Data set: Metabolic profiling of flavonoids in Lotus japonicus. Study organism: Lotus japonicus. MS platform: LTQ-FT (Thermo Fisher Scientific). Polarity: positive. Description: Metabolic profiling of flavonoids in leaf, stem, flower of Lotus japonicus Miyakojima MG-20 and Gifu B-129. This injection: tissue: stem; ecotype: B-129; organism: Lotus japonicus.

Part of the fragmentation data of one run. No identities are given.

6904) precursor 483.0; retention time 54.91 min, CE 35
Minor [0-15%] at m/z 460.6; 459.6; 458.8; 457.6.
Moderate [15-50%] at m/z 443.0; 441.0.
Major [50-100%] at m/z 441.9; 439.9.

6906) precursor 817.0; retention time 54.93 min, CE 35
Minor [0-15%] at m/z 621.1; 619.0; 617.1; 536.0; 533.9; 532.0; 457.8; 455.4; 444.0; 439.0; 348.0; 346.0; 343.9; 242.1.
Moderate [15-50%] at m/z 441.9; 441.0; 438.0.
Major [50-100%] at m/z 440.0.

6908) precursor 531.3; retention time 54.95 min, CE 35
Minor [0-15%] at m/z 314.7; 298.1; 295.2; 234.3; 219.2.
Moderate [15-50%] at m/z 233.1.
Major [50-100%] at m/z 297.1.

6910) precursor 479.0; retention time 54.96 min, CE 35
Minor [0-15%] at m/z 455.5; 454.8; 439.0.
Major [50-100%] at m/z 438.1.

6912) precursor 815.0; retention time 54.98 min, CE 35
Minor [0-15%] at m/z 619.1; 617.1; 534.0; 532.9; 531.9; 457.6; 455.6; 455.0; 441.9; 440.9; 439.0; 346.1; 341.9; 244.1; 242.1.
Moderate [15-50%] at m/z 344.0.
Major [50-100%] at m/z 439.9; 438.0.

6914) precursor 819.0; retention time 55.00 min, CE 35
Minor [0-15%] at m/z 619.0; 536.0; 534.9; 457.3; 439.0; 347.1; 343.9; 244.1; 242.1.
Moderate [15-50%] at m/z 534.0; 444.0; 443.0; 441.0; 438.0; 347.9; 346.1.
Major [50-100%] at m/z 442.0; 440.0.

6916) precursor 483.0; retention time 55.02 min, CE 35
Minor [0-15%] at m/z 459.5; 458.6; 457.6; 456.8; 442.9.
Moderate [15-50%] at m/z 441.0.
Major [50-100%] at m/z 441.9; 440.0.

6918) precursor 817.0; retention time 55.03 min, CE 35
Minor [0-15%] at m/z 621.1; 619.2; 617.1; 535.9; 534.0; 531.8; 457.5; 443.9; 443.1; 439.0; 348.1; 345.9; 344.0; 242.1.
Moderate [15-50%] at m/z 441.9; 441.0; 438.0.
Major [50-100%] at m/z 439.9.

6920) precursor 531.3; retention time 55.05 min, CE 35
Minor [0-15%] at m/z 314.7; 298.1; 295.1; 234.2; 219.3.
Moderate [15-50%] at m/z 233.2.
Major [50-100%] at m/z 297.1.

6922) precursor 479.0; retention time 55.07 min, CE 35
Minor [0-15%] at m/z 455.6; 454.9.
Moderate [15-50%] at m/z 439.0.
Major [50-100%] at m/z 438.0.

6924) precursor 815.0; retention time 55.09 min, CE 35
Minor [0-15%] at m/z 619.2; 617.3; 535.9; 533.1; 532.0; 457.5; 441.1; 438.9; 348.1; 345.4; 344.0; 244.2; 242.1.
Moderate [15-50%] at m/z 534.0; 442.1; 346.1.
Major [50-100%] at m/z 440.0; 437.9.

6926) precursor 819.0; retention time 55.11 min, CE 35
Minor [0-15%] at m/z 621.1; 619.1; 536.1; 533.9; 532.0; 459.6; 457.6; 443.9; 442.9; 441.0; 348.0; 344.1; 244.1; 242.1.
Moderate [15-50%] at m/z 438.0; 346.1.
Major [50-100%] at m/z 441.9; 439.9.

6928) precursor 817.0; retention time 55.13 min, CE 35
Minor [0-15%] at m/z 620.0; 535.0; 533.9; 532.1; 526.0; 459.5; 457.4; 443.0; 348.0; 343.9; 244.1; 242.1.
Moderate [15-50%] at m/z 441.9; 441.0; 439.3; 438.1; 346.2.
Major [50-100%] at m/z 440.0.

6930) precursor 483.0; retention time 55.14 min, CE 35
Minor [0-15%] at m/z 459.6; 458.5; 457.5; 442.9.
Moderate [15-50%] at m/z 440.9.
Major [50-100%] at m/z 441.9; 440.0.

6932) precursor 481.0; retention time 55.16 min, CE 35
Minor [0-15%] at m/z 458.7; 457.6; 456.8; 455.5; 438.9.
Moderate [15-50%] at m/z 441.0; 438.0.
Major [50-100%] at m/z 440.0.

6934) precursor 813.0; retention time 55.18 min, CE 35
Minor [0-15%] at m/z 803.4; 794.1; 789.0; 723.4; 680.1; 534.1; 531.9; 455.6; 439.2; 346.1; 344.0; 242.1.
Moderate [15-50%] at m/z 802.7; 736.7; 680.9; 440.0.
Major [50-100%] at m/z 737.5; 438.0.

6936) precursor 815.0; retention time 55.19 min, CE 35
Minor [0-15%] at m/z 720.7; 619.1; 616.9; 457.3; 455.4; 441.1; 348.0; 345.0; 244.3; 242.2.
Moderate [15-50%] at m/z 534.0; 531.9; 442.0; 439.1; 346.0; 343.9.
Major [50-100%] at m/z 440.0; 438.0.

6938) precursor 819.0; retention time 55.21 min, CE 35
Minor [0-15%] at m/z 620.9; 619.1; 535.9; 459.5; 457.6; 457.0; 443.0; 439.4; 348.0; 244.1; 242.1.
Moderate [15-50%] at m/z 533.9; 444.1; 441.1; 437.9; 346.0.
Major [50-100%] at m/z 442.0; 440.0.

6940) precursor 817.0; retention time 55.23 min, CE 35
Minor [0-15%] at m/z 619.1; 536.0; 535.0; 533.9; 531.9; 457.6; 455.6; 443.0; 441.0; 439.3; 348.2; 346.1; 344.1; 244.3; 242.3.
Moderate [15-50%] at m/z 442.0; 438.1.
Major [50-100%] at m/z 440.1.

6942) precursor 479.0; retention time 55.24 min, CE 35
Minor [0-15%] at m/z 456.7; 455.6; 455.0.
Moderate [15-50%] at m/z 438.9.
Major [50-100%] at m/z 437.9.

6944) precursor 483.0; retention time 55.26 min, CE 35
Minor [0-15%] at m/z 460.6; 459.4; 458.4; 457.7; 457.0.
Moderate [15-50%] at m/z 443.0; 441.0.
Major [50-100%] at m/z 441.9; 439.9.

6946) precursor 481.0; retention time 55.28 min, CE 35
Minor [0-15%] at m/z 458.6; 457.7; 457.1; 455.8; 438.0.
Moderate [15-50%] at m/z 441.1; 439.1.
Major [50-100%] at m/z 440.0.

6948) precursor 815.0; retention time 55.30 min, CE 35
Minor [0-15%] at m/z 619.2; 617.1; 536.0; 533.2; 531.9; 457.6; 455.5; 441.0; 438.9; 347.9; 244.2; 242.1.
Moderate [15-50%] at m/z 534.1; 442.0; 345.9; 344.0.
Major [50-100%] at m/z 439.9; 438.0.

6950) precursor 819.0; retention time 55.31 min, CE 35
Minor [0-15%] at m/z 619.0; 535.9; 533.9; 459.7; 457.5; 444.1; 443.1; 439.1; 348.0; 346.9; 343.9; 244.2; 242.1.
Moderate [15-50%] at m/z 441.2; 437.9; 346.0.
Major [50-100%] at m/z 442.0; 440.0.

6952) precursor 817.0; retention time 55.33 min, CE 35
Minor [0-15%] at m/z 723.0; 621.3; 619.2; 535.2; 532.9; 531.8; 457.5; 455.6; 441.0; 439.0; 348.1; 343.9; 242.1.
Moderate [15-50%] at m/z 533.9; 441.9; 438.0; 346.0.
Major [50-100%] at m/z 440.0.

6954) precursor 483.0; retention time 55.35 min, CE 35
Minor [0-15%] at m/z 460.5; 459.5; 458.7; 457.7; 457.0.
Moderate [15-50%] at m/z 443.0; 441.0.
Major [50-100%] at m/z 442.0; 440.0.

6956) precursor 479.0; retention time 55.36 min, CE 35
Minor [0-15%] at m/z 456.6; 455.5; 454.5.
Moderate [15-50%] at m/z 439.0.
Major [50-100%] at m/z 438.0.

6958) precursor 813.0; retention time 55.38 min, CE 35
Minor [0-15%] at m/z 723.5; 617.1; 534.0; 532.1; 455.6; 346.1; 242.2.
Moderate [15-50%] at m/z 802.7; 788.9; 738.0; 736.6; 681.0; 680.1; 440.0; 439.1; 344.0.
Major [50-100%] at m/z 737.3; 438.0.

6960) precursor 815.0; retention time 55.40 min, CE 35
Minor [0-15%] at m/z 619.1; 617.1; 534.0; 533.0; 532.0; 457.7; 457.0; 455.7; 441.0; 402.2; 342.1; 242.2.
Moderate [15-50%] at m/z 442.0; 439.0; 346.0; 344.1.
Major [50-100%] at m/z 440.0; 438.0.

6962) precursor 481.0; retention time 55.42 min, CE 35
Minor [0-15%] at m/z 457.6; 456.6; 455.7; 439.0; 438.0.
Moderate [15-50%] at m/z 441.0.
Major [50-100%] at m/z 440.0.

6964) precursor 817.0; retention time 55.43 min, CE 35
Minor [0-15%] at m/z 619.2; 536.0; 535.0; 533.9; 532.0; 457.5; 443.0; 348.1; 346.0; 344.0; 342.1; 244.1; 242.1.
Moderate [15-50%] at m/z 441.9; 440.9; 439.2; 438.0.
Major [50-100%] at m/z 440.0.

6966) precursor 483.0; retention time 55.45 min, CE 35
Minor [0-15%] at m/z 460.6; 459.6; 458.8; 457.5; 443.0.
Moderate [15-50%] at m/z 441.0; 440.0.
Major [50-100%] at m/z 442.0.

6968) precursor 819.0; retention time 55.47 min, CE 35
Minor [0-15%] at m/z 621.2; 619.1; 535.9; 535.0; 534.1; 459.5; 442.9; 439.1; 438.0; 348.1; 344.0; 244.1; 242.1.
Moderate [15-50%] at m/z 444.0; 441.2; 346.0.
Major [50-100%] at m/z 442.0; 440.0.

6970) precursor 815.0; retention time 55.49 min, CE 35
Minor [0-15%] at m/z 620.0; 619.0; 617.1; 535.9; 532.0; 457.5; 455.3; 441.0; 347.9; 244.2; 242.1.
Moderate [15-50%] at m/z 534.0; 441.9; 439.2; 346.1; 344.1.
Major [50-100%] at m/z 440.0; 438.0.

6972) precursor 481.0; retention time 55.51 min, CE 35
Minor [0-15%] at m/z 458.6; 457.6; 456.9; 455.7; 439.0.
Moderate [15-50%] at m/z 441.0; 437.9.
Major [50-100%] at m/z 439.9.

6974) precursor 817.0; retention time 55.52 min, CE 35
Minor [0-15%] at m/z 621.0; 619.0; 536.0; 535.0; 532.0; 457.4; 443.0; 348.0; 344.0; 244.1; 242.0.
Moderate [15-50%] at m/z 533.9; 441.0; 439.1; 437.9; 346.1.
Major [50-100%] at m/z 442.0; 440.0.

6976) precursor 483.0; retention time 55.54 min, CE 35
Minor [0-15%] at m/z 459.4; 458.4; 457.6; 443.0.
Moderate [15-50%] at m/z 441.0; 440.0.
Major [50-100%] at m/z 441.9.

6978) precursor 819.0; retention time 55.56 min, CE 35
Minor [0-15%] at m/z 621.1; 619.1; 536.0; 535.0; 533.9; 459.4; 457.5; 444.0; 443.0; 348.0; 346.0; 344.0; 244.2; 242.2.
Moderate [15-50%] at m/z 441.0; 438.1.
Major [50-100%] at m/z 442.0; 440.0.

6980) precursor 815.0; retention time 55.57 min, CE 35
Minor [0-15%] at m/z 619.2; 618.0; 534.0; 532.9; 531.9; 457.7; 457.0; 456.0; 455.3; 346.1; 345.1; 242.1.
Moderate [15-50%] at m/z 441.9; 441.0; 439.0; 344.0.
Major [50-100%] at m/z 440.0; 438.0.

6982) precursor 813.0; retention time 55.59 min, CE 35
Minor [0-15%] at m/z 788.4; 736.2; 723.1; 667.1; 666.3; 617.1; 439.0; 242.2.
Moderate [15-50%] at m/z 789.0; 681.0; 680.1; 531.9; 440.1; 344.0.
Major [50-100%] at m/z 802.5; 737.5; 736.9; 438.0.

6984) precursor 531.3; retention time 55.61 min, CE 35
Minor [0-15%] at m/z 314.7; 298.1; 295.1; 234.3; 219.2.
Moderate [15-50%] at m/z 233.2.
Major [50-100%] at m/z 297.1.

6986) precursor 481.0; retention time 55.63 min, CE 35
Minor [0-15%] at m/z 457.5; 456.7; 455.6; 441.0.
Moderate [15-50%] at m/z 439.4.
Major [50-100%] at m/z 440.1; 438.2.

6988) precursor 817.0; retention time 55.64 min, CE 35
Minor [0-15%] at m/z 619.0; 536.0; 531.9; 459.6; 457.5; 455.6; 444.0; 439.2; 348.1; 344.0; 244.0; 242.1.
Moderate [15-50%] at m/z 534.0; 441.9; 441.0; 346.0.
Major [50-100%] at m/z 440.0; 438.0.

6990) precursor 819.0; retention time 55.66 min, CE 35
Minor [0-15%] at m/z 621.0; 619.1; 536.0; 533.9; 457.7; 439.4; 348.0; 347.0; 344.0; 244.1; 242.1.
Moderate [15-50%] at m/z 444.0; 443.0; 441.1; 438.0; 346.0.
Major [50-100%] at m/z 442.0; 440.0.

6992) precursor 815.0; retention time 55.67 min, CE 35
Minor [0-15%] at m/z 619.1; 618.3; 617.0; 533.9; 533.1; 531.9; 457.3; 455.6; 442.0; 441.1; 348.1; 346.0; 244.0; 242.1.
Moderate [15-50%] at m/z 439.2; 344.0.
Major [50-100%] at m/z 440.0; 437.9.

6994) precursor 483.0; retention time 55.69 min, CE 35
Minor [0-15%] at m/z 459.6; 458.7; 457.6; 456.9; 443.0.
Moderate [15-50%] at m/z 441.0.
Major [50-100%] at m/z 442.0; 440.0.

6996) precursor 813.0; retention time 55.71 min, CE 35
Minor [0-15%] at m/z 794.1; 723.4; 667.0; 666.2; 617.1; 534.1; 532.1; 439.0; 242.1.
Moderate [15-50%] at m/z 802.6; 789.1; 680.9; 680.2; 439.9; 343.9.
Major [50-100%] at m/z 737.5; 736.7; 438.0.

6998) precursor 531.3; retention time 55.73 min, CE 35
Minor [0-15%] at m/z 314.6; 298.1; 295.2; 234.3; 219.3.
Moderate [15-50%] at m/z 233.2.
Major [50-100%] at m/z 297.1.

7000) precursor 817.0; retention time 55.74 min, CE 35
Minor [0-15%] at m/z 619.0; 535.9; 534.9; 531.9; 457.6; 455.5; 443.1; 439.2; 348.0; 346.0; 344.0; 244.1; 242.1.
Moderate [15-50%] at m/z 533.9; 442.0; 441.1; 438.0.
Major [50-100%] at m/z 440.0.

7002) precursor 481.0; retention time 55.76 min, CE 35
Minor [0-15%] at m/z 458.7; 457.4; 456.4; 439.0; 438.0.
Moderate [15-50%] at m/z 441.1.
Major [50-100%] at m/z 440.0.

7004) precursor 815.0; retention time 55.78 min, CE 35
Minor [0-15%] at m/z 619.1; 617.1; 534.1; 533.5; 458.0; 457.1; 455.3; 341.9; 244.2; 242.2.
Moderate [15-50%] at m/z 532.0; 442.0; 441.1; 439.2; 346.0; 343.9.
Major [50-100%] at m/z 440.0; 438.0.

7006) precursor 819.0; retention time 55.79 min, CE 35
Minor [0-15%] at m/z 621.2; 459.3; 457.4; 444.1; 443.0; 439.2; 348.1; 347.2; 343.9; 244.0; 242.1.
Moderate [15-50%] at m/z 535.9; 534.0; 441.2; 437.9; 346.0.
Major [50-100%] at m/z 441.9; 440.0.

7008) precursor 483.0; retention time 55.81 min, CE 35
Minor [0-15%] at m/z 460.5; 459.6; 458.6; 457.7.
Moderate [15-50%] at m/z 442.9; 441.0; 440.0.
Major [50-100%] at m/z 441.9.

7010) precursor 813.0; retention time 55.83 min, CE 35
Minor [0-15%] at m/z 738.0; 681.5; 666.1; 617.1; 533.9; 531.9; 455.4; 438.9; 346.2; 344.0; 242.1.
Moderate [15-50%] at m/z 803.0; 802.3; 788.6; 680.5; 440.1.
Major [50-100%] at m/z 737.1; 437.9.

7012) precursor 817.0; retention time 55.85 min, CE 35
Minor [0-15%] at m/z 621.0; 619.1; 536.0; 535.0; 533.9; 531.9; 457.5; 443.0; 348.1; 344.0; 244.1; 242.0.
Moderate [15-50%] at m/z 442.0; 441.1; 439.2; 437.9; 346.0.
Major [50-100%] at m/z 440.0.

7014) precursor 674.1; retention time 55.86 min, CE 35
Minor [0-15%] at m/z 457.4; 442.0; 441.0; 439.3; 438.1; 346.0; 344.1; 314.8; 300.1; 295.1; 234.1; 231.3; 219.2.
Moderate [15-50%] at m/z 440.0; 299.1; 298.1; 233.2.
Major [50-100%] at m/z 297.1.

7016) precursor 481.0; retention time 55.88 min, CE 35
Minor [0-15%] at m/z 458.6; 457.6; 456.8; 455.6; 454.9; 441.0; 439.0.
Major [50-100%] at m/z 440.0; 438.0.

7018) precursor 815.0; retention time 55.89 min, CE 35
Minor [0-15%] at m/z 619.0; 618.3; 617.0; 533.9; 531.9; 457.6; 456.9; 455.5; 441.0; 439.0; 344.1; 343.3; 244.1; 242.2.
Moderate [15-50%] at m/z 442.1; 345.9.
Major [50-100%] at m/z 440.1; 438.0.

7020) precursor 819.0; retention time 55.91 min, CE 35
Minor [0-15%] at m/z 722.7; 621.1; 538.1; 536.1; 535.0; 533.9; 459.3; 348.0; 344.0; 244.2; 242.1.
Moderate [15-50%] at m/z 444.0; 443.0; 441.0; 438.0; 346.0.
Major [50-100%] at m/z 441.9; 439.9.

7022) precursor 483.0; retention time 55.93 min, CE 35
Minor [0-15%] at m/z 459.5; 458.4; 457.3; 443.0.
Moderate [15-50%] at m/z 441.1.
Major [50-100%] at m/z 442.0; 440.0.

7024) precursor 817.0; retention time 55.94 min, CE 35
Minor [0-15%] at m/z 619.2; 535.9; 535.0; 532.1; 459.1; 456.9; 455.8; 439.0; 348.0; 343.9; 342.1; 242.1.
Moderate [15-50%] at m/z 534.0; 442.1; 441.1; 438.1; 346.0.
Major [50-100%] at m/z 440.0.

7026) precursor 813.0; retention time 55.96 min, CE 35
Minor [0-15%] at m/z 802.9; 802.3; 788.5; 722.6; 681.0; 680.2; 617.1; 534.0; 531.9; 457.4; 439.0; 346.1; 242.1.
Moderate [15-50%] at m/z 737.5; 736.7; 344.0.
Major [50-100%] at m/z 440.0; 438.0.

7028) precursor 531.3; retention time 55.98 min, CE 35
Minor [0-15%] at m/z 314.7; 295.1; 234.1; 219.2.
Moderate [15-50%] at m/z 298.2; 233.2.
Major [50-100%] at m/z 297.1.

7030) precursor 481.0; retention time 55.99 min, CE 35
Minor [0-15%] at m/z 458.8; 457.5; 456.6; 455.5; 439.1.
Moderate [15-50%] at m/z 440.9; 438.0.
Major [50-100%] at m/z 439.9.

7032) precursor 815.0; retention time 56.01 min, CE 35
Minor [0-15%] at m/z 621.4; 619.1; 617.2; 536.1; 532.1; 457.4; 455.4; 439.0; 348.2; 343.9; 243.8; 242.2.
Moderate [15-50%] at m/z 534.1; 442.0; 441.0; 346.0.
Major [50-100%] at m/z 440.0; 438.0.

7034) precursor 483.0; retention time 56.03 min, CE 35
Minor [0-15%] at m/z 459.6; 458.7; 457.6; 456.9; 443.0.
Moderate [15-50%] at m/z 441.0.
Major [50-100%] at m/z 441.9; 440.0.

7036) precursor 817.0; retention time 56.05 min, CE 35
Minor [0-15%] at m/z 619.1; 536.0; 535.0; 534.1; 532.0; 457.4; 444.1; 442.9; 438.9; 348.1; 346.0; 344.0; 244.1; 242.0.
Moderate [15-50%] at m/z 441.9; 440.9; 437.9.
Major [50-100%] at m/z 439.9.

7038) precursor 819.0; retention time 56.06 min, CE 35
Minor [0-15%] at m/z 620.0; 619.1; 538.2; 536.0; 535.0; 534.0; 459.7; 348.0; 344.1; 244.1; 242.0.
Moderate [15-50%] at m/z 444.1; 442.9; 441.0; 438.1; 346.0.
Major [50-100%] at m/z 441.9; 439.9.

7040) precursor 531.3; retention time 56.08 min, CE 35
Minor [0-15%] at m/z 314.7; 298.1; 295.2; 234.3; 219.3.
Moderate [15-50%] at m/z 233.3.
Major [50-100%] at m/z 297.1.

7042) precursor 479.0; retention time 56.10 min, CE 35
Minor [0-15%] at m/z 456.7; 455.6.
Moderate [15-50%] at m/z 439.0.
Major [50-100%] at m/z 438.0.

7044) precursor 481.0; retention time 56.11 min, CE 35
Minor [0-15%] at m/z 458.6; 457.5; 456.7; 455.5.
Moderate [15-50%] at m/z 441.0; 439.2; 438.0.
Major [50-100%] at m/z 440.0.

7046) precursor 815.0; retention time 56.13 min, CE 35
Minor [0-15%] at m/z 619.2; 617.2; 533.9; 532.1; 457.6; 456.9; 455.8; 441.1; 347.2; 346.0; 342.0; 244.1; 242.1.
Moderate [15-50%] at m/z 442.1; 439.0; 344.0.
Major [50-100%] at m/z 440.0; 438.0.

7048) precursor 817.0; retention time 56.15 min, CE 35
Minor [0-15%] at m/z 619.1; 617.1; 535.9; 534.9; 533.9; 531.9; 457.5; 443.1; 348.1; 344.0; 244.2; 242.1.
Moderate [15-50%] at m/z 442.0; 441.0; 439.3; 437.9; 346.1.
Major [50-100%] at m/z 440.0.

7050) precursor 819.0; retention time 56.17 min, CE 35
Minor [0-15%] at m/z 621.0; 618.9; 536.0; 459.4; 457.6; 444.0; 439.2; 347.9; 344.0; 244.1; 242.1.
Moderate [15-50%] at m/z 534.0; 443.0; 441.0; 438.1; 345.9.
Major [50-100%] at m/z 442.0; 440.0.
